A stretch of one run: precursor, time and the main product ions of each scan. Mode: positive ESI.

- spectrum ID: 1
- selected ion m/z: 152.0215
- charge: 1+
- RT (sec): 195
m/z | rel. int.
:-: | :-:
58.0657 | 100.0
59.0735 | 81.2
124.0755 | 13.8

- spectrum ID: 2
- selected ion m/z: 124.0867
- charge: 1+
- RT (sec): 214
m/z | rel. int.
:-: | :-:
119.0190 | 100.0
124.0868 | 64.6
101.0086 | 23.9
83.0607 | 10.1

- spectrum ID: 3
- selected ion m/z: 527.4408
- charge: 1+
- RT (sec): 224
m/z | rel. int.
:-: | :-:
59.0610 | 100.0
130.1584 | 10.2
510.4078 | 3.7

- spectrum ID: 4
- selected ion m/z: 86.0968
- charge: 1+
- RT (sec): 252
m/z | rel. int.
:-: | :-:
86.0968 | 100.0
69.0705 | 10.0
57.9889 | 1.2

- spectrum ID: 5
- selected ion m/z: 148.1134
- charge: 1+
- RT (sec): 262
m/z | rel. int.
:-: | :-:
148.1136 | 100.0
60.0814 | 29.7
89.0410 | 16.8
54.0211 | 0.9

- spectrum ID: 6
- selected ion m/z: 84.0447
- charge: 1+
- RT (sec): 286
m/z | rel. int.
:-: | :-:
84.0448 | 100.0
56.0501 | 38.4

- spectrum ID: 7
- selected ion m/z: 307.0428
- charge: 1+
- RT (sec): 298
m/z | rel. int.
:-: | :-:
307.0433 | 100.0
175.0017 | 42.0
80.9482 | 22.7
210.7535 | 10.6
229.2672 | 4.9
74.9083 | 4.6

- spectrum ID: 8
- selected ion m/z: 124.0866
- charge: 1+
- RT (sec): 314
m/z | rel. int.
:-: | :-:
119.0189 | 100.0
101.0086 | 22.4
124.0866 | 20.5

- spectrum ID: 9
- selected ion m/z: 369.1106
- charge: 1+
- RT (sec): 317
m/z | rel. int.
:-: | :-:
369.1115 | 100.0
222.0434 | 85.7
240.0538 | 42.1
56.9655 | 36.2
178.0536 | 20.2
176.0380 | 15.6
204.0329 | 11.1
183.0325 | 8.0
196.0642 | 6.7
201.0429 | 5.8
351.0992 | 5.3
245.0593 | 4.2
192.0330 | 3.6
194.0479 | 3.6
208.0276 | 3.3
165.0217 | 2.8

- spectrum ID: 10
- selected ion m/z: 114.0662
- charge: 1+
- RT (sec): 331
m/z | rel. int.
:-: | :-:
114.0663 | 100.0
91.0580 | 9.5
68.0502 | 9.2
73.0475 | 6.6
86.0719 | 6.1
97.0645 | 4.7
71.0607 | 4.6

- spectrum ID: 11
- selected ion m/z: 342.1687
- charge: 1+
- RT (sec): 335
m/z | rel. int.
:-: | :-:
319.1535 | 100.0
301.1426 | 41.1
206.0698 | 33.5
224.0803 | 17.4
189.0424 | 13.2
56.9655 | 11.5
188.0591 | 10.1
142.0533 | 9.8
337.1643 | 8.0
342.1686 | 7.1
158.0481 | 6.7
160.0640 | 6.5
170.0484 | 6.5
171.0322 | 5.9
140.0378 | 5.3

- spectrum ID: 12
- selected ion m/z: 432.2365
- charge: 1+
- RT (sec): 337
m/z | rel. int.
:-: | :-:
319.1534 | 100.0
301.1429 | 37.5
206.0696 | 23.9
224.0801 | 10.5
337.1638 | 8.9
432.2372 | 8.8
189.0433 | 8.3
188.0592 | 7.3
342.1695 | 6.5
56.9655 | 5.0
170.0485 | 4.8
171.0325 | 4.0
160.0643 | 3.7
302.1270 | 3.4

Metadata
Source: Homo sapiens
Instrument: Q-Exactive HF
Time: before training
Treatment: before mindfulness training (control)
Title: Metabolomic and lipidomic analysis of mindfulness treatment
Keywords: Metabolomics, lipidomics, LC-MS, mindfulness meditation
Accession: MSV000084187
